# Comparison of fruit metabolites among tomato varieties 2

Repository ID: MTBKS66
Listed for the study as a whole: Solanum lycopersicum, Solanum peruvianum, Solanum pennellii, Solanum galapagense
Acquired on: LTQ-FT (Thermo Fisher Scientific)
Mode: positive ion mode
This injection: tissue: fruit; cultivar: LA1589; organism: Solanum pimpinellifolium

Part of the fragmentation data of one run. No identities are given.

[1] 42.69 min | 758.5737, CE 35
MZ = { 329.3314, 355.3602, 409.2849, 478.2926, 480.2944, 496.3379, 519.8933, 533.8594, 617.1779, 669.5930, 677.1151, 740.3447 };
abundance = { 63, 244, 310, 398, 229, 999, 214, 538, 928, 366, 453, 226 };

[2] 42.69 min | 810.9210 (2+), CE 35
MZ = { 666.1558, 680.0726, 680.9273, 722.5300, 723.4064, 727.7729, 736.3156, 736.9968, 788.0456, 788.9501, 793.5710, 994.4878, 1065.4496, 1066.5269, 1164.5403, 1165.5437, 1221.5513, 1222.5175 };
abundance = { 192, 717, 79, 189, 35, 75, 999, 619, 257, 63, 108, 45, 101, 36, 220, 116, 86, 59 };

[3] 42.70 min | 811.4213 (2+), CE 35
MZ = { 666.2238, 666.9857, 680.2283, 681.0053, 722.8096, 727.8434, 736.7817, 737.5018, 788.3220, 788.9563, 793.2139, 794.0081, 995.4892, 1065.4268, 1066.5139, 1164.5720, 1165.5369, 1222.5298 };
abundance = { 106, 54, 486, 134, 139, 62, 999, 326, 139, 88, 51, 79, 48, 50, 72, 96, 215, 79 };

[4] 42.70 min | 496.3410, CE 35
MZ = { 184.1396, 478.3593 };
abundance = { 407, 999 };

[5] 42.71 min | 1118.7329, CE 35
MZ = { 339.0204, 627.5136, 717.5957, 737.9408, 775.1586, 851.8430, 1043.9003, 1100.3976 };
abundance = { 805, 171, 537, 201, 427, 447, 999, 201 };

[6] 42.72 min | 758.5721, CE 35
MZ = { 419.1463, 466.4202, 478.3371, 480.3175, 496.1875, 502.3877, 515.5322, 575.6511, 617.2442, 637.1146, 681.0513 };
abundance = { 117, 43, 479, 235, 488, 999, 127, 324, 659, 406, 39 };

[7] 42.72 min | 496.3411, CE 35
MZ = { 184.0694, 478.3580 };
abundance = { 372, 999 };

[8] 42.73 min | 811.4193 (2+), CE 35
MZ = { 666.2153, 680.2448, 680.9933, 723.0219, 728.4286, 736.7853, 737.4479, 788.3702, 789.1566, 793.4580, 794.1771, 1065.5259, 1066.4755, 1164.5242, 1165.5149, 1166.6418, 1222.5537, 1223.7008 };
abundance = { 114, 508, 173, 155, 60, 999, 346, 187, 57, 62, 96, 54, 90, 75, 188, 47, 94, 41 };

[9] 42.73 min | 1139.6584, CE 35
MZ = { 1010.5120, 1081.5341, 1121.5740 };
abundance = { 47, 999, 350 };

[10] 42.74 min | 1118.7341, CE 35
MZ = { 448.4504, 479.5357, 531.7873, 549.2845, 553.8618, 631.6891, 844.4303, 846.1477, 894.6151, 938.2947, 956.4044, 983.8558, 1030.4459, 1091.4449 };
abundance = { 67, 170, 111, 235, 340, 999, 446, 223, 67, 205, 617, 67, 117, 312 };

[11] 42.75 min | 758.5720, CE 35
MZ = { 419.3793, 435.6747, 479.3521, 496.3616, 502.3602, 529.5900, 561.1546, 565.2831, 575.2347, 583.0703, 595.3336, 607.5926, 617.4662, 660.5717 };
abundance = { 35, 192, 67, 999, 454, 158, 39, 157, 149, 126, 190, 126, 218, 159 };

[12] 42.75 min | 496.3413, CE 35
MZ = { 184.0763, 478.3445 };
abundance = { 396, 999 };

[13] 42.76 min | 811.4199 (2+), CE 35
MZ = { 666.1705, 666.9391, 680.4436, 722.7999, 728.4830, 736.9376, 788.6049, 793.3382, 794.0437, 1065.5818, 1066.4872, 1164.4490, 1165.5483, 1166.5242, 1222.5327 };
abundance = { 88, 30, 460, 99, 41, 999, 172, 33, 59, 43, 63, 60, 135, 33, 58 };

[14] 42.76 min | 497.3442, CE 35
MZ = { 184.0573, 185.1972, 479.3239 };
abundance = { 308, 89, 999 };

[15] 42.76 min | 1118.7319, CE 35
MZ = { 618.2900, 631.3204, 657.5153, 742.6021, 793.4272, 808.6204, 938.1395, 962.5258, 1020.6533, 1059.2999, 1086.3671, 1091.5999 };
abundance = { 81, 999, 529, 187, 139, 343, 290, 150, 101, 137, 226, 209 };

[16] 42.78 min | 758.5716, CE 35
MZ = { 307.2000, 360.1050, 478.6550, 496.4615, 502.3176, 503.7081, 532.1038, 547.9734, 557.7212, 561.1621, 617.5089, 623.1835, 669.5676, 722.3860, 723.4965 };
abundance = { 89, 37, 152, 528, 999, 55, 41, 48, 57, 39, 126, 111, 35, 47, 144 };

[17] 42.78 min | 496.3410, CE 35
MZ = { 184.0339, 478.3661 };
abundance = { 376, 999 };

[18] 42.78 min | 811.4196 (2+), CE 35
MZ = { 666.1724, 666.9669, 680.2000, 681.0064, 722.7789, 723.5048, 728.4214, 736.7553, 737.4861, 788.5558, 793.2247, 793.9182, 1066.4994, 1164.4697, 1165.5243, 1166.5940, 1222.5288, 1223.4912 };
abundance = { 105, 50, 488, 160, 119, 42, 38, 999, 263, 226, 63, 64, 66, 66, 183, 56, 62, 47 };

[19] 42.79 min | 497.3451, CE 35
MZ = { 184.0447, 185.1569, 479.3108 };
abundance = { 292, 78, 999 };

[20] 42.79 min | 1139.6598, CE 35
MZ = { 1010.5950, 1081.5339, 1082.5713, 1111.5831, 1121.5405 };
abundance = { 35, 999, 31, 30, 385 };

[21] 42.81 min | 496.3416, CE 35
MZ = { 184.0516, 478.3645 };
abundance = { 408, 999 };

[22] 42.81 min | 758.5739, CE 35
MZ = { 360.7308, 397.0526, 408.1559, 443.5131, 478.1886, 496.4718, 502.4804, 522.1481, 561.4615, 575.7830, 599.6164, 603.6487, 617.3926, 658.3788, 679.3338, 731.2747, 738.8485, 740.4974 };
abundance = { 43, 74, 75, 78, 447, 999, 301, 60, 198, 76, 132, 54, 333, 57, 115, 91, 62, 75 };

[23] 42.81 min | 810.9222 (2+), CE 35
MZ = { 666.0159, 680.0717, 680.9326, 722.5883, 728.1142, 736.3948, 737.0101, 787.8307, 788.5099, 793.1396, 801.5064, 994.4248, 1065.4172, 1066.5061, 1164.5414, 1165.5275, 1221.5020, 1222.5508 };
abundance = { 180, 738, 89, 232, 42, 999, 649, 187, 157, 150, 45, 63, 98, 55, 250, 145, 112, 48 };

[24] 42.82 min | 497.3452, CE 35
MZ = { 184.0876, 185.0754, 479.2990 };
abundance = { 300, 89, 999 };

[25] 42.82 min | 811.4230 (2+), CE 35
MZ = { 308.2015, 666.2669, 667.1028, 680.2479, 680.9788, 723.0325, 728.4430, 736.7889, 737.4913, 788.5190, 793.9807, 1065.3811, 1066.5059, 1164.4534, 1165.4722, 1166.4763, 1221.5535, 1222.5551 };
abundance = { 39, 151, 59, 532, 142, 105, 53, 999, 357, 238, 114, 42, 71, 72, 183, 46, 37, 73 };

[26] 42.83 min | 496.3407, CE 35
MZ = { 184.0547, 478.3169 };
abundance = { 395, 999 };

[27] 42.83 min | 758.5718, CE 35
MZ = { 283.2356, 337.3161, 436.3034, 466.1217, 478.3125, 496.3995, 502.2990, 520.3824, 558.4791, 575.2769, 591.8126, 617.2413, 658.4133, 704.8091, 705.7475, 740.2131 };
abundance = { 233, 252, 193, 251, 928, 830, 999, 133, 238, 763, 233, 72, 114, 273, 110, 469 };

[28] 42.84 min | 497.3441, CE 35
MZ = { 184.1245, 185.1074, 479.3221 };
abundance = { 274, 78, 999 };

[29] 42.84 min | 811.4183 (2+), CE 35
MZ = { 666.5142, 679.7984, 680.4786, 681.4128, 722.8649, 728.0557, 736.9365, 737.9521, 788.3163, 789.0383, 793.6378, 995.4134, 1065.3507, 1066.4009, 1164.3994, 1165.4788, 1166.4797, 1222.5580 };
abundance = { 129, 72, 382, 38, 133, 31, 999, 62, 118, 53, 58, 33, 32, 51, 67, 167, 41, 47 };

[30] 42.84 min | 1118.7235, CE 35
MZ = { 478.3895, 486.0359, 531.2699, 631.2855, 681.0833, 722.3619, 808.4730, 854.4438, 869.5928, 1031.7678, 1050.8848, 1060.7036 };
abundance = { 240, 999, 409, 150, 202, 150, 409, 141, 557, 378, 734, 208 };

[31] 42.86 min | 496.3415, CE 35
MZ = { 184.0576, 478.3305 };
abundance = { 382, 999 };

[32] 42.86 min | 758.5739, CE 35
MZ = { 243.1415, 352.1105, 414.3461, 478.3970, 488.8992, 496.3656, 502.2488, 561.3205, 575.7672, 603.4041, 617.5577, 660.4372, 739.9488 };
abundance = { 42, 41, 183, 863, 71, 270, 999, 117, 72, 80, 180, 92, 57 };

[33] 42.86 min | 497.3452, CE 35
MZ = { 184.0668, 185.1222, 479.3454 };
abundance = { 259, 79, 999 };

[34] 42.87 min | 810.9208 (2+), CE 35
MZ = { 308.2201, 666.0043, 679.8030, 680.4396, 722.5257, 727.6536, 736.3018, 736.9379, 788.0703, 793.4681, 994.4774, 1065.3723, 1066.4631, 1164.5446, 1165.5470, 1166.4963, 1221.5430, 1222.6633 };
abundance = { 44, 217, 480, 393, 236, 89, 999, 838, 270, 187, 83, 118, 52, 248, 164, 45, 117, 73 };

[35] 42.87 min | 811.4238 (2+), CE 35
MZ = { 666.2177, 680.2429, 680.9857, 723.0853, 728.1832, 736.9597, 788.4793, 794.1136, 801.8587, 1065.4939, 1066.4575, 1164.5388, 1165.5276, 1166.5547, 1222.5197 };
abundance = { 101, 383, 108, 115, 38, 999, 189, 59, 37, 30, 61, 66, 141, 40, 55 };

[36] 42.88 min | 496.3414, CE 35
MZ = { 184.0596, 478.4085 };
abundance = { 402, 999 };

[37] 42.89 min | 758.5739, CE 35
MZ = { 268.1142, 377.8123, 389.1979, 422.0729, 430.8596, 478.2085, 496.3472, 502.3774, 519.2980, 520.3479, 529.1426, 599.2368, 617.6430, 619.2596, 739.4562 };
abundance = { 81, 90, 130, 226, 87, 219, 910, 999, 49, 103, 158, 127, 204, 327, 31 };

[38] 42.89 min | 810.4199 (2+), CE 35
MZ = { 665.8257, 666.5508, 680.0743, 680.9918, 722.2766, 723.0106, 727.5780, 736.5172, 737.4458, 788.0854, 793.5869, 994.4439, 1065.4648, 1066.5304, 1164.5282, 1165.4990, 1221.4642, 1222.5699 };
abundance = { 78, 83, 522, 37, 85, 82, 42, 999, 70, 185, 82, 44, 75, 44, 175, 97, 81, 56 };

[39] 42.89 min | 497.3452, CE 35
MZ = { 184.0924, 185.1568, 479.3009 };
abundance = { 278, 65, 999 };

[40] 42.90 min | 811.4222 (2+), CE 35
MZ = { 666.2377, 679.8492, 680.4992, 723.0964, 727.8917, 728.6249, 736.7612, 737.4963, 788.4897, 793.6318, 794.4285, 802.1633, 1065.4521, 1066.4491, 1164.5120, 1165.5759, 1166.6689, 1222.5183 };
abundance = { 128, 125, 500, 129, 44, 51, 999, 288, 258, 88, 38, 66, 47, 87, 99, 184, 49, 74 };

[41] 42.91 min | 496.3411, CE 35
MZ = { 184.0664, 478.3495 };
abundance = { 385, 999 };

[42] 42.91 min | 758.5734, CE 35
MZ = { 269.1649, 426.0883, 478.2375, 480.1730, 481.3442, 496.4192, 498.6553, 502.5193, 519.9144, 520.6689, 575.2929, 598.3879, 616.9730 };
abundance = { 125, 39, 423, 217, 611, 557, 31, 999, 125, 215, 185, 101, 263 };

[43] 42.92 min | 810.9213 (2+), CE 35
MZ = { 665.8304, 666.5001, 679.7916, 680.4402, 722.3423, 723.0285, 727.9230, 736.3004, 736.9620, 788.0540, 788.9431, 793.5485, 801.7917, 994.4592, 1065.4669, 1164.4661, 1165.5312, 1221.5129 };
abundance = { 93, 70, 518, 525, 159, 130, 113, 999, 910, 385, 65, 135, 92, 71, 139, 289, 144, 129 };

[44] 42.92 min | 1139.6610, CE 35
MZ = { 1010.4806, 1053.5989, 1081.5616, 1082.5186, 1121.6044 };
abundance = { 46, 46, 999, 31, 367 };

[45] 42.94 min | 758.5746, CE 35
MZ = { 337.9377, 422.3419, 477.5566, 478.4677, 496.2775, 502.3671, 514.5670, 520.1346, 561.1955, 575.4254, 617.3890, 723.3067, 726.1411, 730.5524 };
abundance = { 113, 101, 400, 672, 902, 959, 397, 86, 344, 833, 999, 93, 227, 286 };

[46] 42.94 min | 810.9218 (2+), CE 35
MZ = { 666.0544, 680.0417, 681.0147, 722.5972, 727.6775, 736.5702, 737.5031, 787.8075, 788.4754, 793.2794, 994.4070, 1065.5015, 1066.4563, 1164.5338, 1165.5453, 1221.4797, 1222.4373 };
abundance = { 141, 416, 60, 122, 62, 999, 91, 109, 124, 68, 42, 75, 38, 159, 107, 81, 38 };

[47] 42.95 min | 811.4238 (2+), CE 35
MZ = { 666.2581, 667.0168, 679.8547, 680.4929, 722.7580, 723.4543, 736.8302, 737.5140, 788.3802, 789.0349, 793.6959, 802.1247, 1065.4108, 1066.4272, 1164.4741, 1165.5085, 1166.5447, 1222.5979 };
abundance = { 121, 44, 118, 470, 113, 57, 999, 218, 186, 73, 102, 40, 38, 92, 67, 183, 59, 60 };

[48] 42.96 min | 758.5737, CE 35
MZ = { 370.2792, 443.3501, 478.1452, 488.2781, 496.3775, 502.4319, 504.5276, 533.7078, 543.2800, 546.6055, 561.4816, 617.2604, 618.4504, 622.2165, 635.7949, 668.3443, 677.6132, 736.2581 };
abundance = { 154, 143, 326, 42, 999, 363, 61, 38, 226, 342, 94, 107, 293, 75, 208, 41, 452, 304 };

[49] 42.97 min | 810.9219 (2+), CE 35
MZ = { 665.7933, 666.5141, 679.8257, 680.4577, 722.6329, 727.6414, 736.2881, 736.9998, 788.0183, 788.9331, 793.5663, 994.2942, 1065.4602, 1066.4017, 1164.5060, 1165.5198, 1221.5380, 1222.5154 };
abundance = { 173, 126, 482, 524, 200, 102, 999, 932, 365, 79, 130, 67, 131, 64, 287, 204, 139, 75 };

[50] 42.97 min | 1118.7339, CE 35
MZ = { 357.1603, 485.0406, 496.3018, 497.3166, 580.6393, 647.9360, 652.1915, 665.1945, 791.5746, 793.2952, 909.0563, 912.0836, 956.2723, 1100.3485 };
abundance = { 293, 789, 528, 409, 221, 999, 135, 466, 314, 717, 120, 273, 836, 163 };

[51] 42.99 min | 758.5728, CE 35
MZ = { 314.3812, 364.3621, 422.3365, 444.3525, 478.2604, 479.4503, 488.6924, 496.3574, 502.3975, 503.2433, 543.5332, 561.4524, 575.4634, 614.7393, 617.6110, 687.3889, 739.4155, 740.7316 };
abundance = { 118, 470, 314, 131, 999, 606, 277, 903, 815, 197, 393, 499, 323, 209, 377, 105, 432, 402 };

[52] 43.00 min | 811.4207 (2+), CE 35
MZ = { 666.1899, 680.2543, 681.0018, 723.0585, 728.1508, 736.4730, 737.1859, 788.2548, 789.1060, 793.6179, 802.2149, 995.4519, 1065.5464, 1066.6577, 1164.6235, 1165.5985, 1166.6479, 1222.5123 };
abundance = { 132, 371, 122, 138, 72, 179, 999, 126, 95, 113, 70, 40, 38, 44, 93, 194, 55, 76 };

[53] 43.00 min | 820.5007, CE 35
MZ = { 472.4606, 658.3278, 667.1816, 680.1111, 681.1828, 681.9952, 689.6915, 736.9205, 737.7114, 738.7104, 746.0375, 776.4501, 779.6049, 784.6024, 786.5651, 787.8016, 802.2404, 803.0152 };
abundance = { 127, 150, 166, 124, 259, 160, 102, 199, 425, 271, 156, 262, 336, 180, 295, 999, 493, 122 };

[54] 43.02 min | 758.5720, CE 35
MZ = { 332.3889, 359.0744, 415.1158, 422.3976, 444.2231, 462.3751, 478.4849, 480.7500, 496.2233, 502.2642, 524.7258, 561.3645, 593.1364, 596.6346, 660.6301, 671.2409, 726.3361, 740.5493 };
abundance = { 89, 87, 231, 87, 156, 61, 365, 170, 773, 999, 249, 74, 89, 84, 124, 78, 100, 187 };

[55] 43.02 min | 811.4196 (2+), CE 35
MZ = { 666.2133, 666.9188, 680.2271, 681.0452, 722.8060, 728.0383, 736.7543, 737.4778, 788.5081, 793.3467, 793.9885, 802.0327, 1065.4534, 1066.4644, 1164.5032, 1165.4656, 1166.4978, 1222.5520 };
abundance = { 162, 42, 487, 138, 133, 56, 999, 325, 232, 42, 68, 54, 47, 72, 73, 190, 59, 94 };

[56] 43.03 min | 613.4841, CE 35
MZ = { 333.3718, 335.3094, 337.3271, 341.2999, 448.2579, 449.3793, 473.3266, 489.2758, 503.4783, 517.4525, 521.4708, 529.3043, 531.4380, 539.4880, 543.4948, 557.3934, 577.5097, 595.4585 };
abundance = { 71, 98, 109, 52, 229, 53, 55, 110, 205, 49, 477, 62, 62, 294, 77, 56, 78, 999 };

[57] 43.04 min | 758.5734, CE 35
MZ = { 349.3674, 443.0777, 478.5308, 496.3689, 502.2341, 520.1009, 606.9474, 615.5012, 617.6527, 627.8685, 698.5469, 727.0139 };
abundance = { 207, 156, 205, 795, 999, 76, 161, 348, 53, 59, 232, 588 };

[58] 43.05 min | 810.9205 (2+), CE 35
MZ = { 665.7477, 666.4343, 680.0117, 680.9783, 722.6007, 727.6780, 736.5391, 737.3702, 788.1353, 792.7818, 793.4761, 994.4312, 1065.4333, 1066.4292, 1164.5702, 1165.4858, 1221.5026, 1222.4850 };
abundance = { 100, 75, 515, 83, 160, 44, 999, 117, 210, 47, 84, 48, 68, 42, 149, 109, 77, 44 };

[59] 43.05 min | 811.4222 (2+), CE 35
MZ = { 666.1569, 666.9891, 679.8109, 680.4978, 723.0518, 728.0837, 736.8995, 737.9605, 788.3653, 789.0735, 793.6258, 1066.4843, 1164.5208, 1165.5524, 1166.5618, 1222.4828 };
abundance = { 80, 32, 79, 414, 135, 54, 999, 51, 101, 58, 105, 52, 78, 152, 45, 70 };

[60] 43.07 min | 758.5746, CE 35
MZ = { 305.0262, 309.7944, 356.1130, 361.2646, 463.0667, 478.3502, 496.3655, 502.3375, 520.3602, 561.6120, 597.5207, 615.7009, 617.4003, 618.0031, 647.8237, 705.4484, 740.3077 };
abundance = { 230, 147, 231, 259, 201, 727, 999, 409, 61, 131, 47, 67, 454, 103, 47, 343, 135 };

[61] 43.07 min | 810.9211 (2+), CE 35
MZ = { 666.0499, 680.0903, 680.9194, 722.6457, 728.2695, 736.5958, 737.3973, 788.0154, 788.9416, 793.2275, 1065.3794, 1164.4877, 1165.5625, 1221.5199, 1222.5713 };
abundance = { 149, 505, 65, 162, 53, 999, 108, 155, 40, 69, 97, 130, 108, 81, 36 };

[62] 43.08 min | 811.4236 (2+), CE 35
MZ = { 666.1877, 667.0435, 680.2213, 680.8459, 722.8503, 728.1990, 736.7587, 737.4919, 788.3421, 789.1062, 793.6357, 1065.3792, 1066.4432, 1164.5409, 1165.5093, 1166.5237, 1221.7104, 1222.5806 };
abundance = { 101, 45, 404, 206, 102, 61, 999, 370, 174, 92, 105, 49, 67, 104, 199, 56, 45, 70 };

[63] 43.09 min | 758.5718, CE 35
MZ = { 269.2811, 283.1630, 337.3264, 382.2552, 428.1088, 444.4634, 462.2017, 478.1547, 496.3513, 502.0339, 520.2678, 543.5366, 544.8125, 561.1249, 591.2354, 617.3188, 705.1667, 741.1531 };
abundance = { 132, 65, 65, 193, 48, 46, 180, 305, 999, 464, 75, 67, 189, 519, 92, 340, 95, 112 };

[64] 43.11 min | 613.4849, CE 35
MZ = { 333.2668, 335.3273, 337.2784, 397.3868, 448.2022, 451.2784, 475.4506, 489.3123, 503.4648, 515.4173, 517.3803, 521.5042, 529.4462, 539.3934, 543.4943, 557.3851, 577.4609, 595.4078 };
abundance = { 66, 122, 98, 55, 210, 55, 54, 140, 208, 56, 77, 463, 88, 211, 60, 71, 96, 999 };

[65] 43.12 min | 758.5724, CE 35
MZ = { 351.9133, 427.1171, 461.5296, 478.3316, 496.4881, 502.2079, 516.6785, 520.4189, 522.1921, 575.3996, 582.9644, 596.7717, 601.3821, 617.5268, 646.2718, 722.0657, 736.3329, 739.7368 };
abundance = { 111, 135, 103, 359, 393, 999, 201, 237, 259, 555, 223, 162, 283, 962, 258, 168, 231, 146 };

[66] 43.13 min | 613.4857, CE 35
MZ = { 335.3894, 337.3403, 341.3054, 355.3081, 369.4052, 448.3685, 475.4677, 489.4445, 503.3723, 517.4160, 521.4012, 529.3293, 539.4011, 543.4007, 557.4386, 559.4538, 577.5418, 595.4154 };
abundance = { 69, 95, 48, 80, 50, 177, 81, 133, 204, 68, 478, 64, 268, 87, 67, 55, 114, 999 };

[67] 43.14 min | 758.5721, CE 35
MZ = { 231.2337, 265.2635, 478.5411, 480.7833, 488.2331, 496.1838, 502.4579, 504.6002, 520.5186, 522.3956, 561.2062, 575.6461, 607.4845, 617.2894, 647.7319, 705.7212, 721.6901, 735.0457 };
abundance = { 141, 101, 615, 224, 141, 999, 773, 114, 353, 183, 342, 175, 232, 387, 133, 133, 387, 282 };

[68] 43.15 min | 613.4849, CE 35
MZ = { 333.2436, 335.2582, 337.3809, 447.4041, 448.1637, 475.4532, 489.4376, 503.3337, 515.5428, 517.2874, 521.3682, 529.4167, 539.4487, 543.3940, 557.4188, 571.2962, 577.5101, 595.4584 };
abundance = { 62, 100, 81, 44, 202, 60, 98, 144, 45, 64, 408, 83, 239, 108, 68, 42, 62, 999 };

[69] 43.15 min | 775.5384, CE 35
MZ = { 325.2563, 387.1882, 389.6542, 405.4158, 418.6638, 495.5457, 547.9698, 613.4375, 623.0981, 661.4948, 677.6614, 681.1642, 697.2451, 701.7648, 721.6375, 739.4045, 757.2068, 758.5633 };
abundance = { 50, 67, 59, 157, 47, 81, 150, 999, 78, 48, 121, 61, 152, 239, 97, 191, 975, 62 };

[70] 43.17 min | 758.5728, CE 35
MZ = { 425.4200, 430.4118, 461.3099, 478.4958, 496.4993, 519.0234, 520.2736, 533.3868, 561.1486, 572.5823, 573.4174, 575.2072, 595.5664, 596.1899, 646.5394, 690.5522, 705.2966, 740.4525 };
abundance = { 41, 40, 142, 999, 507, 131, 299, 113, 301, 106, 44, 307, 152, 140, 388, 75, 126, 66 };

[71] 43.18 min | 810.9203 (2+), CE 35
MZ = { 665.8665, 666.4778, 679.7886, 680.4726, 722.3868, 723.1223, 727.5507, 736.2851, 736.9686, 788.1120, 792.8000, 793.6040, 994.5541, 1065.5354, 1164.5403, 1165.5334, 1166.6558, 1221.5540 };
abundance = { 123, 75, 477, 431, 96, 94, 86, 999, 791, 309, 70, 118, 55, 108, 261, 122, 48, 113 };

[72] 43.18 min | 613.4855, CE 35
MZ = { 213.1942, 335.3829, 337.3864, 351.3546, 447.7073, 448.3475, 475.2938, 489.3270, 503.3193, 517.3720, 521.4708, 529.3315, 539.3981, 543.4277, 555.5102, 557.5460, 577.4969, 595.4955 };
abundance = { 46, 98, 115, 50, 53, 151, 52, 100, 196, 50, 388, 47, 225, 78, 50, 77, 91, 999 };

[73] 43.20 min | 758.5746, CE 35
MZ = { 275.0644, 363.3635, 444.3488, 478.4013, 488.9073, 496.2456, 502.3182, 516.6201, 522.2111, 523.3541, 560.3894, 561.8098, 615.2641, 616.2078, 617.5161, 679.3892, 705.8876, 730.2158 };
abundance = { 468, 129, 219, 881, 458, 999, 769, 107, 166, 139, 114, 182, 94, 229, 232, 104, 175, 290 };

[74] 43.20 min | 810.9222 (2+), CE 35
MZ = { 666.0451, 679.7833, 680.4658, 722.3851, 723.0626, 727.6981, 736.5609, 737.3817, 788.1024, 793.1496, 994.3384, 1065.4270, 1066.3489, 1164.5166, 1165.5387, 1221.5737, 1222.5017 };
abundance = { 131, 299, 277, 77, 68, 46, 999, 106, 188, 57, 41, 61, 43, 179, 103, 80, 31 };
